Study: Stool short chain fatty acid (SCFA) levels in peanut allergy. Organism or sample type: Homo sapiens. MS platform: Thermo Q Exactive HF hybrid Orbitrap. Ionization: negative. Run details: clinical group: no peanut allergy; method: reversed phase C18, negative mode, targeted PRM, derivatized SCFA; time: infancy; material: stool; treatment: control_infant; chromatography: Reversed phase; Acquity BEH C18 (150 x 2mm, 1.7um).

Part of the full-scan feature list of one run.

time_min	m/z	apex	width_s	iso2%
5.94	167.8359	1.0e4	60	-
5.94	157.8716	9.5e3	14	-
5.94	261.8925	4.6e3	11	-
5.94	248.8908	4.1e3	4	-
5.95	356.8309	1.0e4	57	-
5.95	316.9062	7.4e3	63	-
5.95	462.8794	4.5e3	37	-
5.95	341.9058	4.4e3	30	-
5.95	356.8881	3.9e3	10	-
5.96	301.9345	6.1e3	36	-
5.96	287.9127	4.0e3	8	-
5.97	205.8393	1.5e4	60	-
5.97	273.9235	6.5e3	51	-
5.97	171.0193	3.8e3	3	-
5.98	405.0667	1.8e4	3	-
5.98	337.0794	1.6e4	3	-
5.98	291.0738	2.2e4	3	-
5.98	189.1318	1.7e4	3	-
5.98	200.9971	1.4e4	4	-
5.98	416.2420	1.1e4	3	-
5.98	297.9008	8.5e3	66	-
5.98	277.0944	5.4e3	8	-
5.98	280.9195	5.1e3	22	-
5.99	250.0470	1.6e4	3	-
5.99	391.0876	1.1e4	3	-
5.99	235.9906	1.0e4	6	-
5.99	174.9966	7.6e3	5	-
5.99	323.0999	5.6e3	3	-
5.99	221.1042	5.2e3	2	-
5.99	298.8875	4.8e3	5	-
5.99	255.8818	4.5e3	9	-
5.99	176.8835	4.3e3	19	-
5.99	390.8922	4.2e3	8	-
5.99	172.9818	4.2e3	6	-
6.00	174.0013	5.1e3	28	-
6.00	389.8917	5.0e3	11	-
6.00	274.9605	4.5e3	6	-
6.00	293.8850	1.4e4	65	-
6.00	168.9231	4.5e3	21	-
6.00	352.1629	4.2e3	2	-
6.01	171.1019	4.1e3	5	-
6.02	155.9306	4.3e3	14	-
6.02	219.9309	4.7e3	52	-
6.02	187.8730	3.9e3	6	-
6.03	223.9181	4.8e3	4	-
6.03	402.8990	4.2e3	17	-
6.03	328.8946	3.9e3	10	-
6.03	219.9230	2.3e4	3	-
6.03	396.1083	2.2e4	3	38
6.03	423.1275	1.5e4	3	-
6.03	221.9208	1.3e4	3	-
6.03	377.8577	4.7e3	14	-
6.03	464.0958	4.3e3	2	-
6.03	395.9616	4.0e3	11	-
6.03	458.0305	4.0e3	2	-
6.04	361.1289	9.6e3	3	-
6.04	457.0225	5.9e3	2	-
6.04	191.9310	5.8e3	21	-
6.04	458.1089	5.2e3	2	-
6.04	297.9396	4.8e3	2	-
6.04	458.0994	4.7e3	2	-
6.04	293.1259	4.4e3	2	-
6.04	459.0204	4.0e3	2	-
6.04	301.9184	1.4e4	67	-
6.04	496.1068	1.2e4	3	-
6.04	164.0345	4.1e3	9	-
6.04	200.1287	4.0e3	5	-
6.04	490.0898	3.9e3	1	-
6.04	180.9293	6.3e3	14	-
6.04	469.9133	4.0e3	16	-
6.05	278.9215	7.3e3	47	-
6.05	493.2688	7.0e3	2	-
6.05	398.8869	4.5e3	13	-
6.05	265.1309	1.2e4	3	-
6.05	218.9700	6.2e3	18	-
6.05	186.8874	4.7e3	39	-
6.06	217.8652	1.1e4	65	-
6.06	336.1681	1.0e4	2	-
6.06	154.8976	6.3e3	29	-
6.06	181.0156	5.8e3	11	-
6.06	235.9900	9.9e3	5	-
6.06	339.9084	9.3e3	67	-
6.06	320.0656	9.0e3	3	-
6.06	174.9962	8.1e3	6	-
6.06	172.9364	4.4e3	18	-
6.06	240.9028	4.0e3	16	-
6.07	330.0946	1.1e4	2	-
6.07	347.0848	4.3e3	2	-
6.07	249.0300	4.3e3	10	-
6.07	192.8898	4.4e3	52	-
6.07	236.0675	3.9e3	3	-
6.08	189.1319	6.5e3	3	-
6.08	276.9223	4.1e3	13	-
6.08	263.0787	4.1e3	2	-
6.09	309.8797	1.3e4	68	-
6.09	308.9818	1.1e4	4	-
6.09	244.9602	4.7e3	34	-
6.09	289.8857	4.1e3	6	-
6.09	354.8964	4.9e3	27	-
6.09	240.9940	1.3e4	3	-
6.09	322.1522	1.0e4	2	-
6.09	159.8685	4.4e3	12	-
6.09	268.9072	4.1e3	15	-
6.10	323.0999	5.7e3	6	-
6.10	185.0062	4.7e3	39	-
6.10	285.9270	4.2e3	3	-
6.10	283.0648	4.1e3	7	-
6.10	336.8910	3.9e3	5	-
6.11	153.9959	5.6e3	3	-
6.11	168.9803	5.1e3	8	-
6.11	438.8742	4.8e3	23	-
6.11	190.9040	4.0e3	12	-
6.12	235.8611	1.0e4	7	-
6.12	307.1050	9.2e3	2	-
6.12	180.8122	6.0e3	12	-
6.12	207.8775	5.5e3	16	-
6.12	248.9094	4.8e3	46	-
6.12	356.8881	4.2e3	8	-
6.12	216.0128	4.0e3	3	-
6.12	365.8893	6.4e3	13	-
6.12	301.9413	5.9e3	2	-
6.12	377.8673	5.8e3	62	-
6.12	385.9392	5.4e3	64	-
6.12	207.9185	5.3e3	6	-
6.12	343.8937	5.1e3	17	-
6.12	459.2367	5.1e3	5	-
6.12	248.8904	4.3e3	5	-
6.12	239.0535	4.1e3	22	-
6.12	377.8578	4.1e3	8	-
6.13	324.9428	4.7e3	27	-
6.13	217.1079	4.3e3	8	-
6.14	437.0929	4.6e3	2	-
6.14	353.1470	2.2e4	3	-
6.14	382.2199	6.0e3	2	-
6.14	291.0738	5.0e3	3	-
6.15	154.9896	8.4e3	64	-
6.15	467.1399	6.5e3	2	-
6.15	189.8884	4.0e3	5	-
6.16	268.0076	8.0e3	4	-
6.16	409.2096	1.0e4	3	-
6.16	157.0497	8.5e3	67	-
6.16	436.8774	6.5e3	64	-
6.16	387.8756	5.9e3	62	-
6.16	352.0789	5.0e3	4	-
6.16	227.0923	4.6e3	7	-
6.16	296.0889	1.3e4	3	-
6.16	294.9855	4.4e3	6	-
6.16	492.8061	4.1e3	5	-
6.17	455.2152	2.4e4	3	-
6.17	186.0014	4.3e3	48	-
6.17	261.8925	4.2e3	4	-
6.17	263.1502	8.3e3	37	-
6.17	181.0157	5.6e3	5	-
6.17	249.0303	4.0e3	8	-
6.18	191.1444	4.5e3	2	-
6.19	216.0128	4.5e3	3	-
6.19	263.0787	1.0e4	2	-
6.19	283.9543	4.4e3	11	-
6.19	159.8860	4.3e3	15	-
6.19	201.0764	3.9e3	10	-
6.19	334.0814	1.7e4	3	-
6.19	423.0080	5.3e3	3	-
6.19	267.8871	5.1e3	48	-
6.19	171.0192	4.3e3	17	-
6.20	298.1046	2.3e4	3	-
6.20	407.2051	2.0e4	3	-
6.20	471.1636	8.9e3	2	-
6.20	157.8716	8.5e3	8	-
6.20	435.1071	7.9e3	2	-
6.20	389.1017	7.2e3	2	-
6.20	361.1005	7.0e3	3	-
6.20	237.8974	6.5e3	60	-
6.20	287.9127	4.1e3	5	-
6.20	387.1149	3.8e3	6	-
6.20	336.0783	5.6e3	2	-
6.20	352.1629	5.4e3	2	-
6.20	200.1287	4.8e3	7	-
6.20	164.0457	4.7e3	7	-
6.20	234.0520	4.3e3	3	-
6.21	164.0345	4.0e3	5	-
6.22	241.1021	7.4e3	3	-
6.22	316.8875	4.2e3	27	-
6.22	204.9365	3.8e3	4	-
6.22	181.0156	5.4e3	5	-
6.22	238.0831	4.1e3	2	-
6.22	257.9087	4.0e3	4	-
6.23	235.9904	9.5e3	5	-
6.23	168.9231	4.6e3	4	-
6.23	295.8819	4.3e3	9	-
6.23	174.9965	7.3e3	5	-
6.24	218.9341	4.1e3	8	-
6.24	225.0616	4.1e3	3	-
6.24	469.9134	4.1e3	2	-
6.25	325.0556	5.0e3	3	-
6.25	444.8914	4.0e3	7	-
6.25	353.9589	2.3e4	3	-
6.25	157.0861	4.3e3	28	-
6.25	193.9262	4.0e3	2	-
6.26	355.9567	1.5e4	3	-
6.26	416.1193	4.2e3	2	-
